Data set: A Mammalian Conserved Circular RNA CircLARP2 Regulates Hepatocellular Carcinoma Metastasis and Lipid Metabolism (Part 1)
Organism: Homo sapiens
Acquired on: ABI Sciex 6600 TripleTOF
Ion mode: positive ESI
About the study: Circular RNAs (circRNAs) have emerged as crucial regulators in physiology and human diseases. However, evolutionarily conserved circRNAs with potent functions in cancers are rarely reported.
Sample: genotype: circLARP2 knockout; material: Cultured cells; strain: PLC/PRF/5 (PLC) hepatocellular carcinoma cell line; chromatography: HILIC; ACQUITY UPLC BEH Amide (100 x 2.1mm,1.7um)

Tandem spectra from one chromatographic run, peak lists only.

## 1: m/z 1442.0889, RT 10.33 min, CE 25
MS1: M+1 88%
86.097 2
184.073 100
627.532 3
718.573 24

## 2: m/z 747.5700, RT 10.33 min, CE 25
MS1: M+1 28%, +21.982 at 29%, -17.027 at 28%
86.097 3
184.073 100
185.076 20
186.077 8
704.469 4
747.573 5

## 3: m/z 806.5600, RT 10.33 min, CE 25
86.097 5
184.073 100
623.500 5
747.490 2

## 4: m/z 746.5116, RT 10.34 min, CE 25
86.097 3
184.073 100
185.076 15
186.077 6

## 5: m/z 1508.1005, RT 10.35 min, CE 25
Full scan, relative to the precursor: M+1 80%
86.097 3
184.073 100
784.583 19
834.600 2

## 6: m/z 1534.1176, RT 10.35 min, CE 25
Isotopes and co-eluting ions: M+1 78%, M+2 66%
86.097 3
184.073 100
185.076 2
784.584 5
810.599 11

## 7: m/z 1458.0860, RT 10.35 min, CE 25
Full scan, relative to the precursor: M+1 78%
86.097 2
184.073 100
734.567 17
784.583 6

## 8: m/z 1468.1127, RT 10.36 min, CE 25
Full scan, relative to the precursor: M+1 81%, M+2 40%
86.097 2
184.073 100
185.076 2
602.521 3
718.573 4
734.568 4
744.588 14

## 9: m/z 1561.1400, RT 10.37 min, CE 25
86.097 3
184.073 100
185.076 7
810.599 4
811.603 4
836.612 4
837.618 4

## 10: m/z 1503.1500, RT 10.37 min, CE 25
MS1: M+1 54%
86.097 3
184.073 100
185.076 7
198.089 2
718.573 4
719.576 4
785.587 2
1503.154 4

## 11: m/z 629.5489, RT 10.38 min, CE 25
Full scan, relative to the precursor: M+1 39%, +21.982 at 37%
79.055 7
81.070 16
83.086 9
85.065 1
85.101 10
91.054 4
93.070 14
95.086 21
97.065 2
97.101 10
99.117 2
105.070 3
107.086 10
109.101 13
111.117 5
119.086 4
121.101 12
123.117 7
131.085 3
133.101 2
135.117 8
137.132 3
145.101 3
149.133 3
159.116 2
163.148 3
173.132 2
189.163 2
205.195 6
267.267 4
271.241 5
285.276 2
339.287 3
341.304 60
395.317 4
629.547 100

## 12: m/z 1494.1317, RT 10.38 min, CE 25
86.097 3
184.073 100
734.568 9
744.589 4
760.583 9
1494.144 4

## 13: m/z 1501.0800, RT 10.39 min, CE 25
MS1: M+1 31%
79.055 3
81.070 6
83.086 2
86.097 4
91.055 4
93.070 4
95.086 6
105.070 3
107.086 4
109.101 4
119.086 4
121.101 5
131.085 3
133.101 4
135.117 3
145.101 2
147.117 2
184.073 100
185.076 6
203.179 3
266.284 3
269.226 2
279.268 5
361.273 29
362.276 11
364.260 32
365.264 9
387.288 84
388.292 34
390.276 17
391.279 5
609.523 9
610.526 9
750.542 3
751.546 4
770.604 3

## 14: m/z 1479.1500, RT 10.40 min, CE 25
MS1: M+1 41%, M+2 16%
86.097 3
184.073 100
185.076 7
734.568 4
735.572 4
744.588 6
745.592 7
1479.151 4

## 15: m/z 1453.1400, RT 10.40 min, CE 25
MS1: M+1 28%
86.097 3
184.073 100
185.076 7
198.088 2
718.573 8
719.576 8
734.568 4
735.571 5
1453.137 4

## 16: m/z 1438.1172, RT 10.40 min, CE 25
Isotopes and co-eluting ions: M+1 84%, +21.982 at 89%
86.097 3
184.073 100
704.557 12
734.568 12
1438.119 5

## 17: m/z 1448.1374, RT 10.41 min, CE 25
81.070 2
86.097 3
95.086 3
119.085 3
121.101 2
184.073 100
203.179 5
266.283 3
269.225 3
279.268 4
361.273 54
364.260 27
583.507 8
704.557 6
724.526 4
744.588 13
1448.139 4

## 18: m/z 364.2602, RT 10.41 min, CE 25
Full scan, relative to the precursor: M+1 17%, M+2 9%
84.081 2
266.284 77
364.260 100

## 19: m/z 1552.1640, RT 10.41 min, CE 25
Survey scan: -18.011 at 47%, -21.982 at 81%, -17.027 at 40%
86.097 4
184.073 100
198.089 2
734.568 5
760.583 4
792.589 5
818.604 5
1552.167 3

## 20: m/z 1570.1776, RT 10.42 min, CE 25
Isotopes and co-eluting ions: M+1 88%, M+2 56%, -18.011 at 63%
86.097 4
184.073 100
734.568 6
760.583 5
810.599 5
836.614 6
1570.175 3

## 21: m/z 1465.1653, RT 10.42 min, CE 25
86.097 3
184.073 100
185.076 2
731.603 4
734.568 7
1465.155 3

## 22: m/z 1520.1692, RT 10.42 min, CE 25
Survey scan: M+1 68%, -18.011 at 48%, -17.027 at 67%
86.097 4
184.073 100
760.583 19
1520.159 3

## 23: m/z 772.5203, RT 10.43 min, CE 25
86.097 3
184.073 100
185.076 3

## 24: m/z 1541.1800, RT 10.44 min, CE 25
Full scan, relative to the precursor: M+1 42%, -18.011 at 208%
86.097 4
184.073 100
185.076 5
806.604 3
807.607 3
810.599 2
1541.172 3

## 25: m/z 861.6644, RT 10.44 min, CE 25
86.097 4
184.073 100
185.076 8

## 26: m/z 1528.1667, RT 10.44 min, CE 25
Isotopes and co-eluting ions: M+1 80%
86.097 3
184.073 100
198.089 2
760.583 9
768.588 9
1528.162 3

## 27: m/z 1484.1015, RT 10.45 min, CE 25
86.097 2
184.073 100
734.568 17
760.583 10

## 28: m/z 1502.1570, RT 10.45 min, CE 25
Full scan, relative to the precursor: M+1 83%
86.097 3
184.073 100
734.568 8
742.574 3
760.584 4
768.589 7
1502.151 3

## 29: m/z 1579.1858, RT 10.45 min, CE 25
86.097 4
184.073 100
185.076 6
760.583 4
761.586 4
818.604 5
819.607 5
1579.183 3

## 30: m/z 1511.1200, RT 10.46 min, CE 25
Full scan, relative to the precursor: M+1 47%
86.097 2
184.073 100
185.076 6
760.583 12
761.586 12

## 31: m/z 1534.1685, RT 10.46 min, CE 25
86.097 4
184.073 100
185.076 13
186.077 3
198.089 2
760.584 3
761.586 4
762.590 2
772.588 2
773.589 4
774.592 2
1534.166 4

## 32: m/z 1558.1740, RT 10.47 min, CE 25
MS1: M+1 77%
86.097 4
184.073 100
198.088 2
760.583 11
798.600 11
1558.176 3

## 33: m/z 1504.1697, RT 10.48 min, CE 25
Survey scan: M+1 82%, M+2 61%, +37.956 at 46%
86.097 3
184.073 100
198.089 2
744.588 13
760.584 7
1504.165 4

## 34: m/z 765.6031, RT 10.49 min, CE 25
86.097 6
87.100 2
125.000 2
184.073 100
185.076 54
186.077 71
187.081 24
188.082 8
765.597 10

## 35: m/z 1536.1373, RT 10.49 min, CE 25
86.097 3
184.073 100
185.076 2
760.584 20

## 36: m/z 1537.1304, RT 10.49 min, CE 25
86.097 3
184.073 100
185.076 7
760.583 12
761.586 11

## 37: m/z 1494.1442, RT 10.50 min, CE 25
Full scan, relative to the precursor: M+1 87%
86.097 3
184.073 100
734.568 11
760.583 11
1494.144 4

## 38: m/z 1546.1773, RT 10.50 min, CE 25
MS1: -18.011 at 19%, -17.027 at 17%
86.097 4
184.073 100
198.088 2
760.583 11
786.598 11
1546.176 3

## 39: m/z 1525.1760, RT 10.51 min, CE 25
86.097 4
184.073 100
185.076 27
186.077 18
187.081 3
761.587 6
762.590 9
763.592 9
764.595 5
1525.176 5

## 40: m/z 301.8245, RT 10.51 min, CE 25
75.917 48
80.071 52
213.760 100
239.201 68
267.192 68
